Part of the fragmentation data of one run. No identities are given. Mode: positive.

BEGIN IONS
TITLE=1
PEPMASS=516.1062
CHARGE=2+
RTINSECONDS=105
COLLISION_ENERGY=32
113.035 100
238.973 11
267.057 10
268.059 8
278.979 14
317.008 19
400.108 11
401.101 10
411.021 10
543.068 17
END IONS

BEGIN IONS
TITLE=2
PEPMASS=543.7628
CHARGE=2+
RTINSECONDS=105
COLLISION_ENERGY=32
184.964 26
226.975 39
238.975 77
240.990 21
268.985 31
278.981 100
298.996 41
317.007 77
411.023 42
543.762 22
END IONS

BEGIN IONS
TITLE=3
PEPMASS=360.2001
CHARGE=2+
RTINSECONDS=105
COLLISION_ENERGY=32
84.081 34
86.097 51
88.039 9
113.035 11
129.103 25
134.045 23
204.032 100
298.038 29
316.048 12
360.205 24
END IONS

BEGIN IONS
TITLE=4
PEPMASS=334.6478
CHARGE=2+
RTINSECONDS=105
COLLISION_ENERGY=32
86.097 47
126.054 22
129.102 29
132.102 71
136.076 100
182.069 17
186.076 25
204.049 32
317.007 14
325.615 14
END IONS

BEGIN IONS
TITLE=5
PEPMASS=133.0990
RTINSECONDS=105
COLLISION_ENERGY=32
69.070 2
70.074 8
72.016 1
86.097 25
87.100 100
END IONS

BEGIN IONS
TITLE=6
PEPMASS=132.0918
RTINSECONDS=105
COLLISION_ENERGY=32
69.070 10
86.097 100
END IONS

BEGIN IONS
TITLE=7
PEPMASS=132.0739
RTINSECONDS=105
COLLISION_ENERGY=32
69.070 10
86.096 100
87.100 1
END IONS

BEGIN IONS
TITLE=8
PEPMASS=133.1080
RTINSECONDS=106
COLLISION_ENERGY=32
69.070 3
70.073 9
86.097 25
87.100 100
133.106 3
END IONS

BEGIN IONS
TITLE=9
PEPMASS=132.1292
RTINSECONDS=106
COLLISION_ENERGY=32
69.070 8
86.096 100
87.100 2
END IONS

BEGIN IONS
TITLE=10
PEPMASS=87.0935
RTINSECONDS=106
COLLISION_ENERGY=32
53.002 3
54.006 2
56.050 3
57.057 7
58.055 3
58.060 12
59.069 4
68.058 3
69.070 9
70.073 100
END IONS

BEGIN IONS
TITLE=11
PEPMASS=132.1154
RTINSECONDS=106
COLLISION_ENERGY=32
69.070 9
86.096 100
87.100 2
END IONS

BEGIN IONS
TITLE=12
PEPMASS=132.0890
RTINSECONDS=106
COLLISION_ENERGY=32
69.070 9
86.096 100
END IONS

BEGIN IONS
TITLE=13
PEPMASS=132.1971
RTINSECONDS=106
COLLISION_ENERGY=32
69.070 10
86.096 100
87.100 3
END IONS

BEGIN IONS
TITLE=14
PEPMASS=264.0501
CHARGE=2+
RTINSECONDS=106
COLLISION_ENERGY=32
86.096 76
87.100 9
113.035 6
115.039 5
132.102 100
133.050 7
133.105 17
168.992 8
187.003 8
281.018 6
END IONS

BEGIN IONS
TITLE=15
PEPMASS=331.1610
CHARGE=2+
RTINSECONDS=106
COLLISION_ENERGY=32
72.081 91
84.081 24
88.039 50
129.102 100
226.119 37
239.150 27
240.134 33
262.140 26
372.187 24
373.172 42
END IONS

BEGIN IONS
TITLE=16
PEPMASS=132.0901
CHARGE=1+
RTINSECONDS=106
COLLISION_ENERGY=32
69.070 9
86.096 100
END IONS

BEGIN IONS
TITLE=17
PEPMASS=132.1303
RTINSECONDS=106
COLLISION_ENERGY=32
69.070 9
86.096 100
87.100 1
END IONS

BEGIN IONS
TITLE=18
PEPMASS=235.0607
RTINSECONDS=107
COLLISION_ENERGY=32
70.065 3
175.003 1
193.014 2
235.061 100
END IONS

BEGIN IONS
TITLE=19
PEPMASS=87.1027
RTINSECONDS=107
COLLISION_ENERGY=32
54.006 2
56.050 2
57.057 5
58.060 9
59.069 3
68.057 2
69.070 8
70.073 66
87.100 100
END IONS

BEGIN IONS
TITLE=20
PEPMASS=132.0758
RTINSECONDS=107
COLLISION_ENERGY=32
69.070 9
86.096 100
END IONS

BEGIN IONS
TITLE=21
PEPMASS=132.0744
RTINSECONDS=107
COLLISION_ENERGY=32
69.070 10
86.096 100
87.100 1
END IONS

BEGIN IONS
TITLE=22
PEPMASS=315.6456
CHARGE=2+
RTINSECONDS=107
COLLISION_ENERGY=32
70.065 100
84.044 16
86.096 10
102.055 8
116.071 45
226.599 7
249.600 11
383.167 16
497.208 21
498.196 33
END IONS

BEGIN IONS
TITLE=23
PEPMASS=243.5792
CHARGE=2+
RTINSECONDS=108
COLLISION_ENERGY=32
70.065 61
84.044 14
104.107 42
172.560 13
212.063 10
221.068 100
221.570 14
226.069 25
235.066 10
243.579 12
END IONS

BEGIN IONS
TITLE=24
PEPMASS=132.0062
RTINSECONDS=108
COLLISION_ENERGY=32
69.070 8
86.097 100
END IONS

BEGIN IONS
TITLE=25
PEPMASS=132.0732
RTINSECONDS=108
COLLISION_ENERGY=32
69.070 9
86.096 100
87.100 1
END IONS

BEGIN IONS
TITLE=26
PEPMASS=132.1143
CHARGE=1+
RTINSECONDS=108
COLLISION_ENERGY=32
69.070 10
86.096 100
END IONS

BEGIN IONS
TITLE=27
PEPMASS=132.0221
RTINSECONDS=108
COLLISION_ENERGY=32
69.070 9
86.096 100
END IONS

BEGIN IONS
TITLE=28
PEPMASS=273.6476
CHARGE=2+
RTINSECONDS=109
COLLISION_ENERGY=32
70.029 79
72.081 67
84.081 37
129.102 100
145.061 26
147.113 30
226.119 45
257.161 26
258.145 58
431.260 43
END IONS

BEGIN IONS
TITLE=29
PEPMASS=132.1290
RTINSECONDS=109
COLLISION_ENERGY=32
69.070 9
86.097 100
87.100 3
END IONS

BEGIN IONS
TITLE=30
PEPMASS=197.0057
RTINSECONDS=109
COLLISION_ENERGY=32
62.982 28
84.045 22
84.959 18
102.056 27
111.027 25
130.983 73
150.967 24
197.008 100
END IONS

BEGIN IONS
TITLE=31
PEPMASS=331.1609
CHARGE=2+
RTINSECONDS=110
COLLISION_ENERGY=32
72.081 95
84.081 23
88.039 50
129.103 100
226.119 36
239.150 27
240.134 35
372.189 24
373.172 48
390.198 24
END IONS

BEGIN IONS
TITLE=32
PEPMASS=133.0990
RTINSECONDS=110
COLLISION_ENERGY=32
56.942 4
69.070 3
70.073 9
74.953 3
86.097 29
86.953 3
87.100 100
88.968 3
100.931 3
104.963 2
END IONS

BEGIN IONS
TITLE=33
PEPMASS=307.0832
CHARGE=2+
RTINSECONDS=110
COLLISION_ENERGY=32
70.065 25
76.040 18
84.045 75
130.050 100
177.033 26
179.049 17
231.044 35
235.021 14
243.045 11
355.074 25
END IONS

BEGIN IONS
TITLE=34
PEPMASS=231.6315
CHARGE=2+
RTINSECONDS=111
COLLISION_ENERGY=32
60.045 25
86.097 100
106.050 45
129.102 39
168.981 54
186.992 99
205.002 32
212.971 32
213.923 24
248.992 54
END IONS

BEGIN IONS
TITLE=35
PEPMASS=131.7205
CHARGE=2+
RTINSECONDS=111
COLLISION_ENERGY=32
69.070 9
80.804 3
86.096 100
180.485 3
END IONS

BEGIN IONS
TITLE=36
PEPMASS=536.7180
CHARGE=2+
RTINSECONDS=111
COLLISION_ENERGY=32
110.071 34
159.077 29
187.109 19
216.100 28
328.661 16
386.172 19
443.685 30
479.204 16
519.253 16
536.720 100
END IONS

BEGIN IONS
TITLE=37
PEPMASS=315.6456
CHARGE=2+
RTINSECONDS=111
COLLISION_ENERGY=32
70.065 100
84.044 17
102.055 11
116.071 49
249.601 11
383.166 14
426.208 8
497.209 22
498.196 33
499.198 8
END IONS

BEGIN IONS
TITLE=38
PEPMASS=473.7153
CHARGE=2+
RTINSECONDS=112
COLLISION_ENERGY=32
70.065 21
88.039 49
129.102 75
133.061 100
186.123 24
227.066 27
244.092 58
445.239 42
456.196 24
703.337 68
END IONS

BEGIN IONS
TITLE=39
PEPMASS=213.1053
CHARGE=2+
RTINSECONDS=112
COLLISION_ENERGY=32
70.029 2
70.065 100
88.076 2
110.071 4
116.071 41
144.997 2
147.113 2
171.076 3
186.993 3
196.059 7
END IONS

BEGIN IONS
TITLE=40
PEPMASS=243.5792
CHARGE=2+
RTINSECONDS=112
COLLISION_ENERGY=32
70.065 42
86.096 27
104.107 100
129.066 59
181.060 17
195.076 37
207.077 19
221.068 50
225.087 52
227.066 63
END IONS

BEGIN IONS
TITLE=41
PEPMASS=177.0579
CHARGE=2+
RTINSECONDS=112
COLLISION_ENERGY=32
78.985 12
85.028 35
95.013 100
96.995 38
113.023 15
129.018 16
130.980 15
135.011 50
141.018 31
159.047 77
END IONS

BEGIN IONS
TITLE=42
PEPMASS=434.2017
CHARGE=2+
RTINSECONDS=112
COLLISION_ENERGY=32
84.081 25
110.071 59
129.102 59
239.113 12
240.136 13
257.124 11
360.675 15
425.198 17
425.693 17
434.202 100
END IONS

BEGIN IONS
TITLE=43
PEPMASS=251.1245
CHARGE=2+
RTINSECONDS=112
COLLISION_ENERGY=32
70.029 12
70.065 100
116.071 58
130.983 28
194.086 22
199.119 10
272.135 29
358.183 8
386.177 26
387.164 40
END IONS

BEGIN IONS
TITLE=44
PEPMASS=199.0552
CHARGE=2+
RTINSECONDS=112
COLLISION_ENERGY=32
70.065 4
74.096 8
100.075 4
116.071 4
125.071 3
153.102 9
156.065 15
171.088 100
176.545 6
181.098 7
END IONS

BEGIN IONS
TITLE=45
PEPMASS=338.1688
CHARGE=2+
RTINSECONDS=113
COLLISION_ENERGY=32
72.081 75
84.045 94
84.081 42
101.071 24
102.055 25
129.102 81
130.087 37
147.113 64
258.145 100
355.162 66
END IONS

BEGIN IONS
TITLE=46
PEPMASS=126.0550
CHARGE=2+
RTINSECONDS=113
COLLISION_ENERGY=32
80.050 23
81.033 15
81.045 10
84.044 100
84.081 12
98.060 18
99.044 7
108.044 47
109.027 19
126.053 51
END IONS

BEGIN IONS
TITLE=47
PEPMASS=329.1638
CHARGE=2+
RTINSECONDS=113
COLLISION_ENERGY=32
72.081 46
84.044 44
84.081 30
129.102 100
130.087 26
147.113 29
176.065 32
240.134 37
258.145 54
355.160 30
END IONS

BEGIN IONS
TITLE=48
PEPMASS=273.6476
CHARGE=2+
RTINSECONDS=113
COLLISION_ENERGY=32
156.946 62
159.076 53
167.034 54
185.948 62
206.069 56
227.025 100
228.098 51
229.041 65
229.951 56
256.088 68
END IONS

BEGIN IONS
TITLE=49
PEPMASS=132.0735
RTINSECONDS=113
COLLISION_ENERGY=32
86.096 100
87.100 2
END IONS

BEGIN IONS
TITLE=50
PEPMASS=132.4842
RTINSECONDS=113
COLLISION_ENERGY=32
86.096 100
87.100 6
END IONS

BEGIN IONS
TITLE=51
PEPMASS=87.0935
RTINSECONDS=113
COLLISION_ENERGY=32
53.003 45
54.006 58
69.070 72
70.073 100
END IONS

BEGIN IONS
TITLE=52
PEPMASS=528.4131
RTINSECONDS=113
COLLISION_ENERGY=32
101.895 48
396.639 59
397.102 87
416.005 100
END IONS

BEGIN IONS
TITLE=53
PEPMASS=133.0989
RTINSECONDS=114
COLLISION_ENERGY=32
54.052 2
86.096 25
87.100 100
END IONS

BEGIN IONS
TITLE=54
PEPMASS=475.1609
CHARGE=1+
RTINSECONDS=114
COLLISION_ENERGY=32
168.982 20
186.991 22
188.058 25
206.070 46
230.980 14
282.063 20
300.075 78
326.054 13
344.065 100
362.076 44
END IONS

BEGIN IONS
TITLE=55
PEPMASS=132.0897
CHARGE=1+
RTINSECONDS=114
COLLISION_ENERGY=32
86.096 100
END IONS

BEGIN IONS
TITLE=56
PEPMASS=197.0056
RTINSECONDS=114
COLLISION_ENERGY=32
62.982 100
130.000 28
169.091 46
197.004 80
END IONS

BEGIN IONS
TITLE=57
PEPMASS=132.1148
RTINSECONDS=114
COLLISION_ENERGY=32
86.096 100
END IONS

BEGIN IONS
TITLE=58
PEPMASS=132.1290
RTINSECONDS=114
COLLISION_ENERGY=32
86.096 100
87.100 2
END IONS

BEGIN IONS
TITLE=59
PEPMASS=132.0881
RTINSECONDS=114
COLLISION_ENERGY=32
86.096 100
END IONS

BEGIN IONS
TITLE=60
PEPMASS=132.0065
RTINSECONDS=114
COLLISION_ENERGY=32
86.096 100
END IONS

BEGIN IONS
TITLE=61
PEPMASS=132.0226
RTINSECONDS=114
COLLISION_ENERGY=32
86.096 100
END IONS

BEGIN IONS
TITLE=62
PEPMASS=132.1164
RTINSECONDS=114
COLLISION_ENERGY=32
86.096 100
87.100 1
END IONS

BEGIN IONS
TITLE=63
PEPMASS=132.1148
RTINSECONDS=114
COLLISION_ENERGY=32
86.096 100
END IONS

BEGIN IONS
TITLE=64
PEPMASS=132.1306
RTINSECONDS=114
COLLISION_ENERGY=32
86.096 100
87.100 2
END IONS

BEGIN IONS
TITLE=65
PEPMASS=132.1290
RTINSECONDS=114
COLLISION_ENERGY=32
86.096 100
87.100 2
END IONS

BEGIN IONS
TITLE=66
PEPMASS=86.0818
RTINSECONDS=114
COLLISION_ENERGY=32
53.003 95
69.070 100
END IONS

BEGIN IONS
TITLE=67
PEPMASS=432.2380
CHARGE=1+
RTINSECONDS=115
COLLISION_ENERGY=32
153.023 3
170.049 9
171.033 6
188.060 13
189.044 4
206.070 20
224.081 3
284.119 3
301.144 55
319.154 100
END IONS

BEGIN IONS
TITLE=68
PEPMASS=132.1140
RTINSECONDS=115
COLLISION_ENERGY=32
86.096 100
END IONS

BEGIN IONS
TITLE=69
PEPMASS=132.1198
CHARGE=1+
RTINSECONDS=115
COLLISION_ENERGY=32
86.096 100
87.100 1
END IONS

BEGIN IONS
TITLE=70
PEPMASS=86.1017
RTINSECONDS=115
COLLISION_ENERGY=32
53.003 100
69.070 81
END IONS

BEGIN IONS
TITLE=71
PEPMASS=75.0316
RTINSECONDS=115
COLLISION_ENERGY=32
55.055 16
56.943 35
56.965 22
57.034 100
57.053 37
58.030 16
58.037 22
60.769 12
71.530 12
72.938 35
END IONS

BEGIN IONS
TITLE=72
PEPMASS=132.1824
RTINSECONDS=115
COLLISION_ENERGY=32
86.096 100
87.100 3
END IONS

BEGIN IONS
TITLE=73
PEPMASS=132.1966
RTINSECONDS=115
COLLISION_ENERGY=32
86.096 100
87.100 4
END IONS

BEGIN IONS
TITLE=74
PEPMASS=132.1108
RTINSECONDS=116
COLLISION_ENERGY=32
86.097 100
87.100 2
END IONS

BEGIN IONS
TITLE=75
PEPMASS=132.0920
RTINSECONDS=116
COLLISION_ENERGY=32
86.097 100
END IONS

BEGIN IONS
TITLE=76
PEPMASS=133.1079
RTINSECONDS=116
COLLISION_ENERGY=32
86.096 25
87.100 100
131.303 2
133.105 4
END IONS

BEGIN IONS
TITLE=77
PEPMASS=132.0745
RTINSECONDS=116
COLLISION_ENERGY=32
86.096 100
END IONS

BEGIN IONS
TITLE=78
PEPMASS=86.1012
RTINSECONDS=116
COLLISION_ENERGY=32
53.002 100
61.302 50
69.070 93
END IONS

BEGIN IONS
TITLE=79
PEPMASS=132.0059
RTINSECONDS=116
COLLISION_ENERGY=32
86.096 100
END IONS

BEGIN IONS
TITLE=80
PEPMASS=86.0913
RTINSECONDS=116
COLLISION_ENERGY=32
53.003 100
53.998 10
56.050 3
57.058 9
57.070 4
58.065 4
69.070 85
END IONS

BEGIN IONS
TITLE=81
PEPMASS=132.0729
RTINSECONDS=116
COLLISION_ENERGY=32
86.096 100
END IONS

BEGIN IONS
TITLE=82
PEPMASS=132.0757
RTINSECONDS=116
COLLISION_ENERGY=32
86.096 100
END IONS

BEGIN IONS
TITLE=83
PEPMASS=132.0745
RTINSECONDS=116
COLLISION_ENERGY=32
86.096 100
END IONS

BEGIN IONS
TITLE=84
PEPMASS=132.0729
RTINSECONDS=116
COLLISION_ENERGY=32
86.096 100
END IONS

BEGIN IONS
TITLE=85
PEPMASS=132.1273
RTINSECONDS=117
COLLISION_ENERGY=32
86.096 100
87.100 2
END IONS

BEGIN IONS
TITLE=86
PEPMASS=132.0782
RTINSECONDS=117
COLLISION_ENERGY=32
86.097 100
87.100 1
END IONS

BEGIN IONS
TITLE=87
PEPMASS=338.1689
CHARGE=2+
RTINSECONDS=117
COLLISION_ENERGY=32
72.081 76
84.044 87
84.081 34
129.102 73
130.086 36
147.113 58
257.160 25
258.145 100
275.171 28
355.161 63
END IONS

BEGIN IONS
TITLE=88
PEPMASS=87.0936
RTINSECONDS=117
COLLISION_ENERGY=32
53.003 66
54.006 55
69.070 100
70.074 54
END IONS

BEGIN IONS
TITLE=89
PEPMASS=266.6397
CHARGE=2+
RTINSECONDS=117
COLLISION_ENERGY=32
70.065 26
72.081 31
84.044 69
102.055 37
135.018 33
183.113 100
184.111 19
286.151 54
304.161 31
367.210 42
END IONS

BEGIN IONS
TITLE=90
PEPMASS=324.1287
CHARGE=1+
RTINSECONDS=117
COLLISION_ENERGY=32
64.079 3
84.045 9
84.081 4
86.096 68
110.072 4
129.104 2
132.102 100
324.132 4
END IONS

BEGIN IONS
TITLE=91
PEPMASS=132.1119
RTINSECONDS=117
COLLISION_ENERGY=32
86.096 100
87.100 1
END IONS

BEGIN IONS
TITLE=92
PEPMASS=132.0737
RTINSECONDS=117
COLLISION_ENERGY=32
86.097 100
END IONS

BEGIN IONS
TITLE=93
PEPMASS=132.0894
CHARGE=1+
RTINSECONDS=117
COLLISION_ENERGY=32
86.097 100
END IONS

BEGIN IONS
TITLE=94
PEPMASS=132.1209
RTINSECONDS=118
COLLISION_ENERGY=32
86.096 100
87.100 3
END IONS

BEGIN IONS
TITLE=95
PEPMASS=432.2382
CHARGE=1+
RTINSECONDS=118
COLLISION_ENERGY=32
56.965 3
170.049 8
171.032 6
188.059 12
189.043 5
206.070 22
224.080 4
301.144 57
319.154 100
337.165 4
END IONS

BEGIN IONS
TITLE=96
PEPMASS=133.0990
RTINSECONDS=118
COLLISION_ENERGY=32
53.158 1
86.096 29
87.100 100
129.515 2
END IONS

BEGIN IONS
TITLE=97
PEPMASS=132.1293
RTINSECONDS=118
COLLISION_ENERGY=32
86.097 100
87.100 3
END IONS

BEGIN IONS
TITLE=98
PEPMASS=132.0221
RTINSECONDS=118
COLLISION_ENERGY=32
86.096 100
END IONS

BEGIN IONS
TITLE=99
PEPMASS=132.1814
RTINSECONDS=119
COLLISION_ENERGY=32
86.096 100
87.100 4
END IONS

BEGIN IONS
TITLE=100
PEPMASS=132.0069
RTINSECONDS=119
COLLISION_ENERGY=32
86.096 100
END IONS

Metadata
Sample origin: Homo sapiens
Mass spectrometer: Thermo Q Exactive HF-X Orbitrap
Study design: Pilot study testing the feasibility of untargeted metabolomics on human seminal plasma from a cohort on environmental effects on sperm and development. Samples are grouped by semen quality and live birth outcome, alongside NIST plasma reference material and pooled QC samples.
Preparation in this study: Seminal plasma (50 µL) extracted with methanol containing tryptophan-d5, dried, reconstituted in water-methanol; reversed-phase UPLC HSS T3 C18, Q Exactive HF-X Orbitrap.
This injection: material: seminal plasma; birth outcome: Live birth; clinical group: normal semen quality
Dataset: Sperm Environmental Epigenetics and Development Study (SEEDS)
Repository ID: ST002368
